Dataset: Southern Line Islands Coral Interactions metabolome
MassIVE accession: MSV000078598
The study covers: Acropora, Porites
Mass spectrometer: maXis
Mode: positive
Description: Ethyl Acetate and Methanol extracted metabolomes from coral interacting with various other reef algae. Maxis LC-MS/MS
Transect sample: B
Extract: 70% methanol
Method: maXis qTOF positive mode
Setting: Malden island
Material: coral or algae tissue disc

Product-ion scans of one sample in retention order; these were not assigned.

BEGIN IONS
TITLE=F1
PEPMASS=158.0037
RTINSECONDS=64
133.984 999
106.967 500
138.964 491
142.989 421
101.881 412
125.003 412
100.941 368
88.955 350
142.070 333
117.056 315
128.064 254
END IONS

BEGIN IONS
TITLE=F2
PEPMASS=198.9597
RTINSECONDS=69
138.953 999
158.975 672
156.964 663
140.956 601
124.966 513
192.982 495
176.987 433
157.975 416
106.078 398
174.972 380
116.934 371
194.912 371
134.937 362
120.964 354
139.954 354
116.981 327
118.942 310
176.967 300
END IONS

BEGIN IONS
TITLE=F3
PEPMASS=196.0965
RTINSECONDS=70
120.955 999
156.965 901
100.961 749
116.929 554
129.068 543
170.962 510
174.972 500
158.962 478
106.035 467
134.988 456
118.965 423
139.968 423
154.987 413
138.962 358
183.918 337
110.008 326
END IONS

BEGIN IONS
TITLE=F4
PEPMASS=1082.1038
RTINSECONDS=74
161.107 999
144.082 578
293.210 213
164.924 208
913.635 140
799.573 135
129.165 56
END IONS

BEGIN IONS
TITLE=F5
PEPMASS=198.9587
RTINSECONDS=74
176.969 999
156.963 943
174.971 788
110.977 599
138.954 500
134.943 477
193.933 477
167.034 466
192.975 466
120.951 455
116.064 444
140.955 433
112.002 422
158.962 400
194.904 389
128.950 289
151.004 166
176.203 144
END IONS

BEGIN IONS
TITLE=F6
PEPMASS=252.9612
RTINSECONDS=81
198.931 999
216.941 705
191.937 282
162.903 277
134.954 260
140.067 254
217.943 237
235.955 237
234.951 226
99.987 220
183.919 220
146.993 215
200.935 215
129.070 209
136.917 209
203.940 209
152.950 198
152.903 175
END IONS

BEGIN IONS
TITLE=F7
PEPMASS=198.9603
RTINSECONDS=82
174.983 999
134.944 977
147.022 597
116.929 500
176.980 467
140.954 456
105.951 423
138.951 413
158.957 391
122.954 380
138.878 348
148.971 326
96.938 293
117.876 282
156.964 250
102.952 228
120.947 228
163.015 217
END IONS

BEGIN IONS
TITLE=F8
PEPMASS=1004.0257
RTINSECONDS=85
943.981 999
944.029 504
759.269 407
815.056 330
943.931 310
227.125 281
703.611 281
922.011 252
485.782 223
523.288 87
922.076 78
944.987 78
628.000 58
216.962 49
END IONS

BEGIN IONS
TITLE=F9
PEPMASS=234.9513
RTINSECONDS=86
234.948 999
146.962 398
152.124 349
214.954 335
200.926 314
140.928 272
203.022 265
138.964 245
216.939 238
134.940 230
183.907 217
160.912 203
159.009 196
214.918 182
133.929 140
219.093 133
170.132 119
219.240 112
END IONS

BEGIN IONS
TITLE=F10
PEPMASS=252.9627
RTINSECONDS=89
234.947 999
216.942 772
235.952 699
198.931 663
185.929 509
217.926 500
238.925 500
196.924 436
210.919 409
156.978 400
199.938 400
216.918 400
174.982 390
170.925 372
152.945 363
232.966 363
214.944 345
195.908 327
END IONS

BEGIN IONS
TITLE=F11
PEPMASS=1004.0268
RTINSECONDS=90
943.978 999
432.674 358
740.721 358
945.068 293
642.159 266
921.991 257
947.977 257
944.998 220
801.346 183
946.023 183
809.559 165
957.727 165
863.776 55
176.173 46
187.839 46
END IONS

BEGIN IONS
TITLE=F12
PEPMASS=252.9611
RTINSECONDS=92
234.956 999
198.934 404
164.929 322
182.991 322
167.037 295
181.929 246
134.942 235
180.924 235
218.938 213
116.974 207
156.968 207
118.931 197
196.943 197
207.987 197
185.919 191
236.934 191
235.953 180
183.978 164
END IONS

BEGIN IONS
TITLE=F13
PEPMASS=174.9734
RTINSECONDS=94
156.962 999
174.972 310
138.952 288
95.051 243
94.901 211
96.999 207
121.956 203
116.983 194
122.948 194
152.950 194
158.966 189
120.921 180
157.967 144
120.953 117
146.964 45
END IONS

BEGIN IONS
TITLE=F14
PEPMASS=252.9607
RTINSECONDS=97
234.949 999
198.925 811
199.934 434
200.933 398
235.953 362
206.938 355
217.934 355
194.027 340
126.965 333
164.937 326
136.061 311
152.950 304
162.946 297
168.977 268
213.959 253
216.945 253
177.911 246
165.912 232
END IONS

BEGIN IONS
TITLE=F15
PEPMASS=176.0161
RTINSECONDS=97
138.951 999
156.962 398
158.957 360
115.967 306
108.001 290
116.966 285
156.986 269
120.951 231
134.942 226
139.949 220
92.903 204
106.994 199
158.975 199
154.985 193
92.951 183
157.043 54
97.950 43
END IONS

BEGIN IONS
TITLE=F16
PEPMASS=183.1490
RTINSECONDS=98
156.975 999
135.908 701
148.964 595
104.958 563
99.969 553
127.980 553
97.956 531
116.975 457
132.966 457
116.927 425
174.987 425
114.959 393
164.970 393
120.949 372
130.951 351
97.991 266
126.976 266
134.937 244
END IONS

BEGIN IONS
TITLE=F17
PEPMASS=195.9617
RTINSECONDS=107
138.954 999
174.975 635
184.908 542
154.915 403
165.070 380
141.915 349
144.961 349
156.961 318
140.956 310
113.963 271
153.951 271
134.944 232
175.966 232
134.993 201
141.172 147
186.026 39
END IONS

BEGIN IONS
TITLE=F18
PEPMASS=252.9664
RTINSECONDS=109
198.927 999
216.937 528
234.947 487
236.948 388
182.929 269
158.962 264
231.084 264
180.921 259
121.063 248
196.865 217
235.941 207
182.987 202
152.952 191
194.942 186
133.103 166
176.973 166
101.951 160
200.918 155
END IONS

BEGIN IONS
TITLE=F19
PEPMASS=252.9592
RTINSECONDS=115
234.954 999
198.931 876
221.931 430
216.943 400
134.942 361
199.921 361
238.034 353
138.962 323
198.911 315
236.964 315
220.956 307
216.857 300
218.934 292
116.929 284
174.980 284
160.920 254
170.876 238
184.037 230
END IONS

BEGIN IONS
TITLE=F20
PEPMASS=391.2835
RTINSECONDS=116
149.024 999
252.925 457
266.930 457
358.290 423
210.073 381
367.873 364
261.907 339
279.906 330
248.861 313
354.881 313
343.187 279
332.869 271
365.876 237
325.872 212
259.228 203
230.936 186
350.370 161
END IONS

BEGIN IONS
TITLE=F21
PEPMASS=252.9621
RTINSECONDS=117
234.948 999
236.954 780
216.938 704
198.934 695
130.942 561
100.953 552
202.971 514
236.871 466
182.978 457
174.987 428
200.927 428
182.921 409
159.035 400
166.913 400
191.942 400
110.012 390
180.967 380
199.932 380
END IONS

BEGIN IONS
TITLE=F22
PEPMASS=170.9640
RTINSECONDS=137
134.943 999
140.956 486
112.924 458
123.048 439
110.970 430
149.961 401
116.933 392
152.952 373
110.004 364
118.928 364
115.971 355
125.057 271
97.956 233
170.961 121
END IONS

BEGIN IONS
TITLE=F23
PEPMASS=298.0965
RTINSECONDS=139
136.060 999
152.057 740
221.051 518
203.934 490
167.106 473
191.044 392
95.953 375
137.064 375
179.913 375
234.991 375
153.048 366
176.917 366
235.917 348
219.886 330
228.917 321
241.888 312
209.987 303
237.862 259
END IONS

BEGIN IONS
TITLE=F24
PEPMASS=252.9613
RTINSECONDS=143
216.923 999
216.943 873
126.960 477
197.897 459
152.952 423
195.914 405
235.941 405
182.980 396
150.989 387
137.967 378
157.970 369
184.935 360
217.943 360
198.929 342
234.947 342
138.838 324
120.949 315
252.959 315
END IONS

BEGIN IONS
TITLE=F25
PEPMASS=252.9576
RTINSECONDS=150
234.948 999
198.930 754
216.933 509
156.973 463
119.085 390
232.906 337
176.941 324
179.004 324
131.084 304
185.216 284
217.945 284
176.994 278
200.920 265
208.928 245
218.934 238
172.956 232
128.991 225
164.972 225
END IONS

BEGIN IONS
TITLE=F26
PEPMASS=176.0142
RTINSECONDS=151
138.950 999
120.936 421
120.952 375
140.963 375
156.966 375
170.959 359
158.976 351
100.959 343
124.970 328
118.922 320
154.977 312
152.950 297
98.971 289
139.982 273
116.979 265
118.961 250
122.951 250
139.951 250
END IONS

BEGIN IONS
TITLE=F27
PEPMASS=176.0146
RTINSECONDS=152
138.951 999
134.942 893
156.964 787
120.957 727
163.959 711
150.948 575
166.957 560
141.957 545
157.972 530
122.948 484
120.003 454
139.956 424
158.969 363
133.066 318
140.944 227
END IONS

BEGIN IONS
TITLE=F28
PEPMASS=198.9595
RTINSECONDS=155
156.962 999
138.951 876
174.974 719
135.945 397
165.108 390
188.921 322
192.986 315
120.955 308
178.929 308
157.962 294
175.976 294
104.959 280
129.981 280
155.957 280
170.959 280
96.938 274
122.950 274
139.949 267
END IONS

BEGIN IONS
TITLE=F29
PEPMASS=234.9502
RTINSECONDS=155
198.932 999
201.941 666
167.923 599
168.983 588
181.916 588
178.929 555
200.921 544
216.945 544
196.921 511
209.926 500
138.969 488
203.008 488
123.115 466
174.972 444
122.984 411
146.957 389
178.908 366
187.929 333
END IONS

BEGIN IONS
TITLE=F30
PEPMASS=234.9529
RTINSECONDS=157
125.937 999
234.951 810
154.940 579
116.931 515
150.967 484
175.132 484
186.948 473
109.939 463
198.965 431
136.924 421
216.945 410
232.857 400
100.933 389
200.921 389
156.978 379
217.949 379
154.920 326
159.047 326
END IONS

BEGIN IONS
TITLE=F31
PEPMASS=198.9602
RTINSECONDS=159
156.962 999
174.976 612
157.957 508
151.930 405
120.955 396
182.864 396
116.974 388
134.940 388
115.991 370
122.948 370
162.938 370
114.962 362
114.018 336
138.963 336
158.967 336
91.054 319
176.975 319
105.069 293
END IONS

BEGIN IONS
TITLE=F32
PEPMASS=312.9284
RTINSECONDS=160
294.916 999
164.012 689
260.897 509
204.938 490
196.982 460
136.063 430
120.912 400
223.094 400
276.908 390
267.132 330
295.915 290
51.905 280
258.892 280
253.102 270
260.929 230
186.013 120
154.930 110
251.304 50
END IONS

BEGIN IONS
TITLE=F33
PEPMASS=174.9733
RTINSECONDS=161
174.973 999
138.951 866
120.953 608
139.956 391
156.960 335
122.947 328
118.920 300
116.977 293
140.966 293
158.966 293
116.936 272
159.090 272
90.902 224
END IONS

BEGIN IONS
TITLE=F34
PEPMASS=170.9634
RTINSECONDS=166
134.941 999
109.985 270
116.936 265
170.962 155
116.953 150
103.055 105
159.100 25
END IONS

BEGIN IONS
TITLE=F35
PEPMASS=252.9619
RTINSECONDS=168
234.945 999
216.944 695
198.931 601
161.100 405
158.926 369
191.967 362
180.919 355
179.036 340
194.990 340
217.946 340
156.976 333
105.065 297
148.945 290
218.934 282
216.924 275
200.927 246
201.924 246
164.965 239
END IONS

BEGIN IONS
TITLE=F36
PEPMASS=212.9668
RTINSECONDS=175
174.983 999
152.951 500
120.953 470
147.036 441
134.974 411
138.961 401
154.982 362
176.933 323
116.936 313
164.048 304
106.959 274
157.105 274
129.000 176
END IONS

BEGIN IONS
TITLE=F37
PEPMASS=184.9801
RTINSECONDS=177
138.963 999
116.973 851
174.982 732
128.961 663
115.969 594
133.979 594
156.975 574
148.966 504
94.998 485
104.964 485
127.967 455
120.950 425
134.974 425
171.910 415
116.957 396
98.963 386
100.955 386
101.965 386
END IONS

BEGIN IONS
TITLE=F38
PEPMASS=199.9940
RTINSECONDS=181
174.973 999
176.983 551
120.954 478
168.966 397
134.940 382
156.966 338
187.079 323
96.944 316
158.969 309
163.022 309
166.939 301
118.931 279
138.951 264
140.956 257
170.962 250
113.009 198
175.971 198
116.976 154
END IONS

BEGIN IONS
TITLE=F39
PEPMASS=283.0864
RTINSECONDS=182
136.061 999
164.934 262
258.101 217
222.922 213
260.916 209
137.073 197
278.924 197
199.929 192
223.984 192
198.976 188
246.884 188
119.035 184
204.992 180
258.972 180
145.095 176
251.900 176
265.067 172
219.984 168
END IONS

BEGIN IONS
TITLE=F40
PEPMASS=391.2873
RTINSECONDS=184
149.023 999
150.027 778
268.924 491
292.908 401
312.887 393
238.940 385
281.830 369
304.825 369
380.944 336
149.039 319
336.181 319
364.925 319
370.880 295
301.830 279
125.989 270
143.949 262
216.901 229
151.148 172
END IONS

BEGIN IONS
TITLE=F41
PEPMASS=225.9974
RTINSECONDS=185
120.957 999
166.955 763
156.972 663
161.099 500
119.931 445
147.933 418
148.952 418
162.934 400
174.990 400
104.955 390
101.951 381
138.957 381
184.992 372
107.051 354
98.959 327
105.959 327
176.978 318
114.956 272
END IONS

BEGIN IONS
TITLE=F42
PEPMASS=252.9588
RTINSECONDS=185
234.957 999
216.942 723
198.930 494
195.104 464
170.917 435
200.934 411
197.944 329
126.900 306
195.903 306
213.064 306
206.943 300
218.929 300
217.935 282
156.981 276
204.927 276
218.243 276
163.071 259
196.938 253
END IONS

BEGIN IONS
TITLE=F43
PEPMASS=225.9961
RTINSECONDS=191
138.966 999
113.929 410
156.972 410
185.929 338
182.948 302
184.966 295
126.968 280
175.992 273
206.943 273
146.841 266
170.956 266
114.955 244
116.933 244
186.891 223
122.971 208
177.042 208
168.956 201
163.116 180
END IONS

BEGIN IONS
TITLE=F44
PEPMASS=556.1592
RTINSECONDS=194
136.062 999
216.084 232
448.414 150
478.310 144
247.063 139
466.200 133
234.101 130
207.090 125
458.876 119
136.038 116
137.068 116
224.073 116
327.095 113
524.906 113
241.108 110
403.824 110
451.500 102
492.826 91
END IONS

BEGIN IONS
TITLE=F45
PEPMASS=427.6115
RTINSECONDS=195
136.062 999
112.050 879
152.054 696
216.087 538
192.083 449
368.821 348
122.059 335
424.036 322
313.380 310
332.073 297
352.157 278
119.037 272
232.141 259
271.909 259
179.148 253
323.863 253
328.014 253
333.083 253
END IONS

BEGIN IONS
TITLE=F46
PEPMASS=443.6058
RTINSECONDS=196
152.058 999
136.063 717
213.110 420
428.247 389
222.153 359
312.021 351
210.088 343
375.895 343
162.068 336
298.213 320
112.046 313
422.292 313
327.992 305
389.016 305
226.940 297
354.038 297
412.105 297
153.060 275
END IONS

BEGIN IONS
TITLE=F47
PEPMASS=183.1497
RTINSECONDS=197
98.962 999
116.972 674
154.905 541
142.989 524
174.988 433
133.975 416
115.967 400
121.980 391
97.960 383
101.953 383
138.962 375
130.947 341
126.964 333
144.014 333
105.073 316
104.963 308
106.961 308
116.933 308
END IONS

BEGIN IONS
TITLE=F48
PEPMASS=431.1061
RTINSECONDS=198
152.056 999
136.058 640
342.207 546
126.083 470
352.923 452
322.150 444
268.950 435
322.396 435
272.884 427
391.280 427
285.164 418
406.259 418
243.242 410
399.877 401
113.054 393
308.942 384
161.061 376
296.106 376
END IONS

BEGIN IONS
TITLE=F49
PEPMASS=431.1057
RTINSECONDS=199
112.054 999
152.060 748
231.998 325
425.040 325
369.425 306
136.061 300
216.948 294
283.068 294
134.037 288
150.025 270
371.114 270
425.073 264
301.176 257
367.698 257
327.992 251
335.146 251
335.907 245
360.361 245
END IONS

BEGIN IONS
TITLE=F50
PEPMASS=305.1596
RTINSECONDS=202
233.125 999
176.930 549
247.144 529
265.167 529
179.081 500
228.991 500
161.959 490
110.079 480
225.760 470
236.899 470
238.098 470
213.942 440
218.101 430
203.125 420
170.042 410
181.103 400
134.944 390
136.080 390
END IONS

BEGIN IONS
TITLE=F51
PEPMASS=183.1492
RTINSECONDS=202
106.965 999
107.959 604
97.958 495
120.977 445
115.967 428
120.944 428
155.037 428
124.976 403
101.950 395
113.032 378
116.971 361
133.975 353
156.958 344
174.966 319
134.943 311
169.899 243
116.927 235
149.012 193
END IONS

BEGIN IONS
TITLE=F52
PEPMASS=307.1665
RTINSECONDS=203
233.128 999
248.150 497
249.160 296
194.915 285
305.189 285
164.919 279
114.123 273
262.955 268
287.215 262
131.001 257
164.089 257
192.146 251
133.101 246
234.128 246
251.919 246
204.079 240
135.947 229
156.116 229
END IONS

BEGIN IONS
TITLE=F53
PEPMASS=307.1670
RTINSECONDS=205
233.128 999
218.104 164
183.112 161
249.149 148
148.069 142
247.141 142
256.910 139
200.078 130
204.900 130
175.086 124
215.116 124
174.085 121
292.140 121
229.899 118
236.075 118
268.927 118
206.111 114
273.904 114
END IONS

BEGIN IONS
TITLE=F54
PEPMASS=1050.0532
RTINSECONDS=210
129.053 999
776.372 500
73.054 433
469.342 341
912.607 316
922.059 275
237.064 258
321.172 258
943.985 241
130.936 233
909.585 216
827.720 200
927.646 150
494.874 142
957.550 125
217.964 42
220.250 42
473.733 42
END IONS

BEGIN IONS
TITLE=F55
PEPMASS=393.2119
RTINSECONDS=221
393.210 999
149.024 363
185.024 233
372.910 192
243.857 185
346.258 185
107.968 181
205.880 181
201.107 178
336.868 166
109.098 159
213.113 159
249.138 159
206.082 155
276.923 155
120.079 152
167.029 148
391.232 144
END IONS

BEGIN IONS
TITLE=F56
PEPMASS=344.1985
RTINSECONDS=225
95.062 999
206.153 792
123.067 655
201.924 491
101.951 448
226.870 439
297.907 439
217.106 431
124.990 422
207.154 413
112.084 379
219.108 370
129.962 362
188.899 362
129.102 353
307.195 353
177.047 336
66.050 310
END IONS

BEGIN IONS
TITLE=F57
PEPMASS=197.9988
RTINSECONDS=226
156.976 999
138.953 982
174.975 649
156.104 425
116.933 416
105.073 391
150.955 375
122.947 366
181.068 358
91.975 350
134.944 350
120.962 341
101.957 325
158.966 325
140.959 308
122.971 283
130.067 283
156.970 275
END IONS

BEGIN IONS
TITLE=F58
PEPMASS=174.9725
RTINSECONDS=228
174.971 999
122.945 644
156.966 621
122.074 566
138.955 466
105.045 411
82.989 400
92.896 389
150.088 333
173.110 300
END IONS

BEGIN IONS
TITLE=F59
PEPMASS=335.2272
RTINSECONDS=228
206.152 999
224.127 621
222.099 392
121.085 377
109.062 340
136.079 340
110.073 311
185.057 296
153.102 289
207.984 289
223.106 289
245.931 289
130.046 274
264.163 274
274.178 274
112.086 266
220.867 266
277.182 266
END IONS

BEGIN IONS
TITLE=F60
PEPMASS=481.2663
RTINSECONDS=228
481.265 999
375.043 472
373.387 383
357.006 363
314.840 349
112.091 335
257.076 335
328.691 322
252.147 315
110.071 287
285.285 287
339.393 287
392.978 280
395.725 274
233.039 253
331.878 253
402.253 246
339.180 233
END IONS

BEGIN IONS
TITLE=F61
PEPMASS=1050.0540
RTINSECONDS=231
129.052 999
291.131 267
345.144 244
95.990 227
943.982 193
303.082 176
131.848 142
639.206 119
897.482 108
130.060 85
781.921 79
980.216 34
END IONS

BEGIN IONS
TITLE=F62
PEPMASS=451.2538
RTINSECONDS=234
451.250 999
341.902 355
295.891 349
414.889 349
267.122 322
295.049 322
341.802 315
393.902 302
204.107 288
278.874 288
130.046 282
326.836 275
331.182 268
356.860 268
300.120 261
396.858 261
449.229 261
301.152 255
END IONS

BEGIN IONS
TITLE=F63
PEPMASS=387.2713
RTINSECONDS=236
205.130 999
230.056 606
209.185 595
182.104 542
195.029 542
335.291 500
159.077 489
277.158 478
364.237 468
149.020 457
284.077 446
320.933 446
343.198 446
95.062 436
234.186 436
276.897 436
290.859 436
85.945 425
END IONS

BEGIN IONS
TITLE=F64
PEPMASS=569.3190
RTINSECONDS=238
569.313 999
473.941 184
355.722 175
472.815 165
311.066 158
260.074 145
349.213 142
396.304 142
416.061 139
120.079 136
209.969 136
300.876 136
144.066 133
169.101 133
567.287 133
448.785 129
544.780 129
266.115 123
END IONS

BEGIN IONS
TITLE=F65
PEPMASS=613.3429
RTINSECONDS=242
613.341 999
350.221 430
420.988 422
437.011 374
201.130 341
514.276 333
418.977 325
465.225 325
409.261 300
319.149 292
242.085 284
338.854 284
513.951 276
479.094 244
559.718 244
213.165 235
458.130 235
384.167 227
END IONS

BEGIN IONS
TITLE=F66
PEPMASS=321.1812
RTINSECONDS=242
206.154 999
192.140 599
169.056 387
206.008 362
246.153 350
204.124 325
303.200 325
148.076 319
242.901 306
243.161 306
163.104 281
207.092 281
226.957 281
224.893 275
259.157 269
275.177 269
276.158 269
112.036 262
END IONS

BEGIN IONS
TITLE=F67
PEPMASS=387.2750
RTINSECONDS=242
205.130 999
178.120 674
351.858 472
201.107 441
235.156 418
263.863 410
336.919 387
123.079 356
215.996 349
243.071 341
223.079 333
233.934 318
258.891 318
341.240 318
347.905 318
385.208 310
167.119 302
179.124 302
END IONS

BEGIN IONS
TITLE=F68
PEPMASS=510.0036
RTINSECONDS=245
411.115 999
422.926 966
421.944 932
129.106 882
203.127 882
292.154 866
284.202 832
296.059 832
398.295 832
299.180 816
368.137 816
468.256 816
334.191 799
384.857 799
371.704 749
399.479 749
404.195 733
191.127 716
END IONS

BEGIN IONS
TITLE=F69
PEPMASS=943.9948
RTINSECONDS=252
943.998 999
823.818 247
183.142 229
395.191 224
752.703 224
241.071 219
641.120 210
709.388 205
182.128 196
193.119 177
750.198 177
780.769 173
926.542 168
311.192 163
885.579 154
723.853 149
870.793 145
366.135 140
END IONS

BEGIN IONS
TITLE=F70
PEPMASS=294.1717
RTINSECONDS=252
264.159 999
246.148 888
232.170 849
294.168 599
148.077 449
162.089 430
192.135 396
292.192 381
137.081 357
208.090 357
207.152 309
131.981 265
237.107 261
247.131 261
181.122 256
206.932 251
206.158 241
123.071 236
END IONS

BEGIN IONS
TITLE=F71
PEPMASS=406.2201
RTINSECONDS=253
406.221 999
301.134 773
213.043 445
163.111 393
360.212 374
363.245 354
302.140 348
261.161 341
264.996 335
324.917 329
208.162 322
301.163 322
316.715 322
318.865 322
131.081 316
133.090 316
177.126 316
251.174 316
END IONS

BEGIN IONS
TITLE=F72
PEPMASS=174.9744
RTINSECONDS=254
138.971 999
88.948 525
104.914 515
115.973 515
140.954 515
105.069 484
151.024 474
120.950 444
152.952 444
116.929 434
106.963 424
129.059 404
138.953 404
157.957 383
158.972 383
137.042 373
134.942 343
156.961 323
END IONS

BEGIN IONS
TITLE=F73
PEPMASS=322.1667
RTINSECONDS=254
206.154 999
322.166 993
192.139 963
276.158 880
123.068 767
150.090 595
193.136 488
278.177 488
208.104 482
306.172 410
76.049 392
95.016 387
276.911 363
113.051 357
122.059 315
194.080 315
292.190 315
232.169 309
END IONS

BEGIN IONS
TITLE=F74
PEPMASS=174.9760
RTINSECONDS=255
138.952 999
140.949 815
116.964 608
156.965 586
123.073 576
109.064 489
87.940 478
93.078 456
120.954 445
100.953 434
105.071 434
159.972 391
122.951 380
92.899 337
159.092 337
133.934 315
143.043 315
171.084 304
END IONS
